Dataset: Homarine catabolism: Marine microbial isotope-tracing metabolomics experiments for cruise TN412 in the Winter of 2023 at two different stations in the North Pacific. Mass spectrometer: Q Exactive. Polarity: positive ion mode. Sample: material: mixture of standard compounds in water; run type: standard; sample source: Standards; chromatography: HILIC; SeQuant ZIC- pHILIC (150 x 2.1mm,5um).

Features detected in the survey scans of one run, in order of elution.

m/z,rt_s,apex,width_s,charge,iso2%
415.121,761,3.5e4,13,-,-
228.037,762,2.1e5,11,-,-
393.019,762,3.0e4,10,-,-
306.014,762,2.7e4,8,-,-
340.028,762,2.7e4,6,-,-
185.071,763,6.5e4,13,-,-
115.087,764,1.9e5,12,-,-
560.123,764,1.6e5,10,1,-
538.140,764,1.4e5,11,1,-
177.100,764,1.3e5,9,-,-
395.161,764,1.0e5,9,-,-
389.121,764,8.3e4,8,-,-
582.104,764,7.9e4,7,-,-
133.097,764,7.1e4,11,-,-
417.143,764,6.8e4,10,-,-
199.083,764,5.7e4,11,-,-
255.076,764,5.5e4,7,-,-
410.119,764,4.8e4,8,-,-
239.099,764,4.7e4,10,-,-
131.118,764,4.1e4,40,-,-
169.050,764,4.1e4,11,-,-
359.169,764,4.0e4,5,-,-
268.250,764,4.0e4,29,-,-
161.129,764,3.9e4,54,-,-
181.058,764,3.1e4,6,-,-
170.027,764,3.1e4,18,-,-
357.080,764,2.7e4,11,-,-
373.181,765,2.1e5,6,1,-
114.055,765,1.7e5,12,-,-
381.151,765,1.6e5,7,-,-
284.033,765,1.6e5,15,-,-
98.985,765,1.1e5,11,-,-
222.029,765,8.5e4,14,-,-
403.133,765,8.2e4,5,-,-
160.074,765,6.9e4,9,-,-
387.191,765,5.6e4,10,-,-
427.106,765,5.5e4,7,-,-
530.170,765,5.0e4,8,-,-
216.057,765,3.7e4,11,-,-
98.060,765,3.6e4,16,-,-
399.025,765,3.5e4,20,-,-
99.092,765,3.0e4,17,-,-
381.138,765,2.9e4,5,-,-
87.056,765,2.8e4,20,-,-
409.173,766,8.2e4,11,-,-
265.080,766,6.7e4,11,-,-
200.103,766,6.0e4,8,-,-
202.071,766,5.4e4,20,-,-
264.046,766,4.4e4,14,-,-
105.045,766,3.8e4,52,-,-
150.027,766,3.2e4,7,-,-
125.000,767,1.1e5,12,-,-
95.025,767,8.7e4,66,-,-
351.199,767,7.9e4,7,-,-
141.066,767,7.7e4,10,-,-
610.232,767,7.3e4,9,-,-
96.045,767,5.4e4,15,-,-
281.057,767,4.3e4,14,-,-
92.071,767,3.9e4,17,-,-
421.126,767,3.8e4,18,-,-
104.107,767,3.5e4,12,-,-
181.122,767,3.3e4,40,-,-
286.028,767,3.3e4,6,-,-
123.117,767,3.0e4,11,-,-
82.066,767,2.9e4,17,-,-
165.114,767,2.9e4,45,-,-
320.079,768,1.1e5,17,-,-
401.152,768,1.1e5,18,-,-
96.081,768,5.9e4,65,-,-
215.062,768,2.6e4,8,-,-
277.058,769,3.1e4,10,-,-
402.143,770,9.2e4,17,-,-
77.039,770,4.1e4,15,-,-
60.058,770,4.0e4,4,-,-
130.098,770,3.3e4,17,-,-
443.134,770,6.8e4,19,-,-
219.023,771,6.3e4,10,-,-
298.097,772,1.9e5,20,1,-
361.075,772,6.9e4,9,-,-
327.011,772,3.4e4,6,-,-
384.025,772,2.8e4,10,-,-
136.062,773,1.8e5,22,-,-
199.991,773,1.2e5,11,-,-
74.024,773,1.1e5,8,-,-
235.000,773,7.2e4,9,-,-
333.028,773,5.8e4,6,-,-
213.018,773,4.4e4,11,-,-
233.967,773,3.8e4,14,-,-
305.029,773,3.6e4,5,-,-
193.983,773,3.1e4,5,-,-
311.034,773,2.7e4,6,-,-
156.027,773,2.7e4,6,-,-
288.013,773,2.6e4,6,-,-
88.040,774,2.1e5,10,-,-
116.035,774,8.8e4,9,-,-
241.004,774,2.8e4,20,-,-
217.989,775,5.0e4,9,-,-
239.983,776,3.9e4,11,-,-
197.041,777,3.2e4,14,-,-
324.077,777,2.9e4,54,-,-
114.119,778,8.7e4,51,-,-
298.053,778,4.4e4,14,-,-
313.052,778,2.8e4,10,-,-
101.108,778,2.7e4,6,-,-
270.066,779,1.5e5,12,1,-
88.022,779,1.1e5,12,-,-
141.051,780,9.4e4,71,-,-
335.008,781,8.9e4,12,-,-
90.038,781,8.6e4,15,-,-
271.058,782,1.9e5,12,-,-
447.027,782,1.3e5,31,1,-
307.018,782,1.3e5,9,-,-
134.027,782,7.9e4,12,-,-
370.018,782,6.3e4,10,-,-
60.058,782,5.5e4,12,-,-
332.058,782,5.2e4,11,-,-
354.040,782,4.9e4,11,-,-
353.006,782,3.5e4,12,-,-
197.017,782,3.0e4,22,-,-
348.036,782,8.3e4,10,-,-
120.972,782,5.1e4,19,-,-
368.984,782,4.0e4,12,-,-
191.066,782,2.9e4,9,-,-
78.956,782,2.8e4,15,-,-
202.922,783,7.3e4,13,-,-
167.107,783,3.0e4,61,-,-
137.984,784,5.6e4,20,-,-
469.009,784,4.0e4,23,-,-
212.033,784,3.2e4,13,-,-
268.893,784,2.7e4,9,-,-
162.929,785,9.0e4,12,-,-
96.958,785,8.3e4,16,-,-
122.007,785,7.6e4,18,-,-
144.928,785,7.5e4,12,-,-
186.944,785,6.2e4,13,-,-
168.946,785,4.7e4,9,-,-
374.904,785,3.6e4,10,-,-
198.001,785,3.3e4,24,-,-
315.022,785,2.6e4,12,-,-
112.062,786,4.8e4,11,-,-
136.950,786,3.0e4,11,-,-
101.060,787,4.0e4,8,-,-
216.096,787,3.0e4,7,-,-
297.960,787,2.9e4,17,-,-
197.008,787,2.8e4,14,-,-
203.956,787,2.7e4,15,-,-
277.093,788,3.8e4,10,-,-
244.004,788,3.8e4,4,-,-
218.955,788,3.2e4,5,-,-
224.972,788,3.2e4,6,-,-
259.982,789,3.9e4,4,-,-
222.022,790,8.1e4,6,-,-
219.989,790,5.6e4,7,-,-
261.016,790,2.8e4,6,-,-
295.101,791,1.6e5,10,1,-
113.110,791,1.1e5,158,-,-
239.034,791,7.4e4,19,-,-
318.971,791,4.6e4,4,-,-
248.170,791,3.3e4,35,-,-
125.108,791,3.1e4,37,-,-
458.980,791,2.8e4,5,-,-
200.954,791,2.8e4,6,-,-
313.996,791,2.7e4,8,-,-
198.007,792,1.3e5,19,-,-
317.083,792,6.1e4,10,-,-
374.086,792,6.0e4,6,-,-
316.188,792,2.7e4,33,-,-
421.020,793,1.2e5,14,-,-
261.121,793,6.2e4,24,-,-
299.022,793,5.4e4,13,-,-
336.326,793,3.5e4,22,-,-
409.058,793,2.7e4,5,-,-
436.998,794,9.5e4,15,-,-
178.972,794,6.3e4,15,-,-
270.148,794,3.5e4,19,-,-
64.017,796,7.1e4,14,-,-
440.969,796,2.6e4,16,-,-
300.056,797,1.6e5,12,-,-
316.034,797,1.6e5,13,1,-
306.977,797,9.2e4,13,-,-
304.027,797,8.2e4,12,-,-
281.024,797,5.4e4,14,-,-
424.991,797,4.4e4,12,-,-
474.919,797,3.7e4,14,-,-
378.988,797,3.4e4,11,-,-
359.002,797,3.2e4,12,-,-
189.076,797,3.2e4,7,-,-
555.026,797,3.1e4,13,-,-
293.018,797,3.0e4,9,-,-
577.006,797,2.8e4,11,-,-
286.991,797,2.8e4,17,-,-
345.116,797,2.1e5,10,1,-
377.056,797,1.0e5,11,1,-
259.030,797,9.1e4,14,-,-
278.987,797,9.1e4,13,-,-
381.027,797,7.0e4,10,-,-
182.030,797,6.6e4,17,-,-
418.986,797,6.3e4,13,-,-
379.045,797,4.6e4,7,-,-
213.094,797,3.6e4,53,-,-
